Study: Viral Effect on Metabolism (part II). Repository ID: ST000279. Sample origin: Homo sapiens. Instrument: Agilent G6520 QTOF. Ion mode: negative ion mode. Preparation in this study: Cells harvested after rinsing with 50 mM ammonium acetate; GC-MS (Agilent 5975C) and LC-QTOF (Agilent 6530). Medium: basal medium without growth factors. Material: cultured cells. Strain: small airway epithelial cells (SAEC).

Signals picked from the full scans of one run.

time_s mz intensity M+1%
758 621.356 9.2e2 -
758 361.189 8.8e2 -
759 474.278 1.0e3 -
759 394.976 8.9e2 -
759 419.257 7.9e2 -
760 513.288 9.8e2 -
760 365.245 8.7e2 -
760 318.147 8.3e2 -
761 134.973 1.3e3 -
761 404.230 8.7e2 -
762 220.066 1.2e3 -
762 234.049 8.0e2 -
763 304.169 1.2e3 -
763 271.083 1.0e3 -
764 192.070 1.2e3 -
764 472.254 1.2e3 -
764 261.125 9.7e2 -
764 665.331 9.2e2 -
764 592.331 8.4e2 -
765 174.059 2.0e3 -
765 227.203 1.6e3 -
765 448.267 1.1e3 -
765 463.282 1.0e3 -
766 599.376 1.2e3 -
766 609.352 1.2e3 -
766 517.278 9.7e2 -
766 248.053 9.2e2 -
767 269.042 1.3e3 -
768 591.333 1.2e3 -
768 215.036 9.4e2 -
769 196.994 9.5e2 -
769 351.096 8.9e2 -
769 394.972 8.8e2 -
770 448.272 1.1e3 -
771 365.108 9.0e2 -
771 337.232 8.7e2 -
771 416.840 8.6e2 -
771 254.028 8.5e2 -
771 565.325 7.9e2 -
772 417.272 1.2e3 -
772 350.869 1.1e3 -
772 98.954 1.0e3 -
772 418.254 1.0e3 -
772 444.246 8.7e2 -
773 205.052 1.3e3 -
774 330.979 1.2e3 -
774 365.236 1.1e3 -
774 178.983 8.8e2 -
775 232.924 1.8e3 -
775 274.053 1.6e3 -
775 495.269 9.4e2 -
777 457.286 7.9e2 -
778 417.268 1.4e3 -
778 339.030 1.3e3 -
778 350.865 8.9e2 -
778 337.232 8.8e2 -
779 325.018 1.7e3 -
779 155.946 8.9e2 -
779 326.851 8.4e2 -
780 476.328 1.5e3 -
780 391.244 1.2e3 -
780 364.236 8.0e2 -
781 432.263 1.3e3 -
781 517.284 1.3e3 -
781 275.105 1.2e3 -
781 471.262 1.2e3 -
781 475.304 1.1e3 -
781 448.263 1.1e3 -
781 420.252 9.5e2 -
782 529.278 9.4e2 -
782 592.329 9.1e2 -
783 98.952 1.1e3 -
783 261.127 1.0e3 -
783 263.040 8.6e2 -
783 278.155 8.3e2 -
783 485.272 7.9e2 -
784 174.956 1.3e3 -
784 583.348 9.7e2 -
785 766.013 8.5e2 -
785 248.052 8.3e2 -
785 530.303 8.3e2 -
786 750.027 1.4e3 -
787 784.016 1.0e3 -
787 738.018 8.4e2 -
788 605.998 2.1e3 -
788 619.993 1.3e3 -
788 230.987 1.2e3 -
788 664.341 8.5e2 -
789 599.991 1.8e3 -
789 762.032 1.8e3 34
789 635.358 1.3e3 -
789 566.046 9.9e2 -
789 932.637 9.0e2 83
789 698.080 8.9e2 -
789 581.005 8.8e2 -
790 1004.649 1.8e3 103
790 448.001 1.7e3 -
790 954.620 1.7e3 94
790 328.044 1.4e3 -
790 1147.060 1.3e3 39
